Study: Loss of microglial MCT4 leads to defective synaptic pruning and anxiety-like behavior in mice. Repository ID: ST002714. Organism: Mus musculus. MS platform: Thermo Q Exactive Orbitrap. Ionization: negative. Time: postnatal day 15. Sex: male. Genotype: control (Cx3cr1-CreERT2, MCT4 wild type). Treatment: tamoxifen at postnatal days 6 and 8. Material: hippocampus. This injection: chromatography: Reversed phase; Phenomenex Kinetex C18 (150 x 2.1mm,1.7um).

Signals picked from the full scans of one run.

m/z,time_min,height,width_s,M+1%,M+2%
168.027,4.19,1.4e4,17,-,-
178.978,4.19,1.4e4,11,-,-
94.976,4.19,1.3e4,14,-,-
142.995,4.19,1.3e4,13,-,-
118.950,4.19,1.2e4,11,-,-
206.897,4.19,1.2e4,5,-,-
102.955,4.19,1.2e4,7,-,-
270.942,4.19,1.1e4,5,-,-
138.909,4.19,9.7e3,5,-,-
146.965,4.19,9.6e3,10,-,-
162.066,4.19,8.8e3,17,-,-
74.960,4.19,8.2e3,11,-,-
144.976,4.19,8.2e3,12,-,-
116.971,4.19,8.0e3,9,-,-
164.977,4.19,7.9e3,5,-,-
166.956,4.19,7.8e3,4,-,-
190.887,4.19,7.5e3,22,-,-
278.931,4.19,6.9e3,9,-,-
369.021,4.19,6.6e3,11,-,-
236.921,4.19,5.9e3,11,-,-
246.960,4.19,5.8e3,8,-,-
256.957,4.19,5.5e3,14,-,-
224.915,4.19,5.2e3,8,-,-
138.997,4.19,4.7e3,8,-,-
80.024,4.19,4.5e3,11,-,-
264.916,4.19,4.5e3,7,-,-
286.937,4.19,4.0e3,3,-,-
192.077,4.19,3.8e3,8,-,-
330.840,4.19,3.5e3,7,-,-
130.094,4.19,3.3e3,5,-,-
100.984,4.20,9.1e4,26,-,-
152.977,4.20,4.7e4,6,-,-
162.959,4.20,4.7e4,9,-,-
166.993,4.20,4.6e4,8,-,-
181.008,4.20,3.3e4,7,-,-
190.954,4.20,3.2e4,7,-,-
188.938,4.20,2.6e4,9,-,-
232.965,4.20,2.4e4,6,-,-
194.988,4.20,1.7e4,6,-,-
164.963,4.20,1.4e4,13,-,-
144.922,4.20,1.2e4,19,-,-
200.944,4.20,1.2e4,11,-,-
128.979,4.20,1.1e4,10,-,-
220.913,4.20,1.1e4,7,-,-
200.954,4.20,9.9e3,11,-,-
244.970,4.20,9.5e3,6,-,-
180.972,4.20,9.4e3,7,-,-
184.874,4.20,9.1e3,14,-,-
168.972,4.20,9.1e3,10,-,-
116.024,4.20,7.9e3,15,-,-
182.874,4.20,6.9e3,15,-,-
180.951,4.20,5.7e3,13,-,-
234.981,4.20,5.6e3,4,-,-
178.876,4.20,5.6e3,21,-,-
198.931,4.20,5.6e3,8,-,-
134.071,4.20,5.4e3,22,-,-
256.927,4.20,5.1e3,6,-,-
260.975,4.20,5.0e3,7,-,-
244.874,4.20,4.6e3,8,-,-
272.958,4.20,4.4e3,3,-,-
187.061,4.20,3.8e3,14,-,-
302.845,4.20,3.8e3,6,-,-
248.960,4.20,3.8e3,4,-,-
236.015,4.20,3.4e3,4,-,-
124.982,4.20,3.1e3,5,-,-
218.949,4.21,3.1e4,6,-,-
204.970,4.21,2.8e4,9,-,-
163.966,4.21,1.0e4,18,-,-
177.982,4.21,8.2e3,9,-,-
196.022,4.21,7.4e3,19,-,-
256.854,4.21,7.4e3,19,-,-
230.955,4.21,7.2e3,6,-,-
158.943,4.21,6.9e3,5,-,-
258.942,4.21,5.8e3,4,-,-
262.976,4.21,5.6e3,5,-,-
186.938,4.21,5.5e3,8,-,-
258.986,4.21,5.4e3,6,-,-
207.998,4.21,5.1e3,11,-,-
276.942,4.21,5.0e3,18,-,-
268.924,4.21,4.9e3,5,-,-
294.904,4.21,4.5e3,5,-,-
322.948,4.21,4.3e3,4,-,-
255.960,4.21,4.2e3,5,-,-
241.944,4.21,3.9e3,7,-,-
199.133,4.21,3.6e3,9,-,-
254.961,4.22,3.8e4,18,-,-
184.949,4.22,2.9e4,10,-,-
118.941,4.22,1.0e4,15,-,-
259.853,4.22,9.0e3,15,-,-
150.961,4.22,6.5e3,10,-,-
184.915,4.22,6.4e3,11,-,-
261.853,4.22,6.1e3,17,-,-
314.927,4.22,6.1e3,10,-,-
154.011,4.22,5.6e3,11,-,-
300.952,4.22,5.5e3,4,-,-
276.991,4.22,5.1e3,5,-,-
264.854,4.22,4.7e3,24,-,-
186.876,4.22,4.7e3,8,-,-
300.912,4.22,4.1e3,20,-,-
144.110,4.22,3.6e3,7,-,-
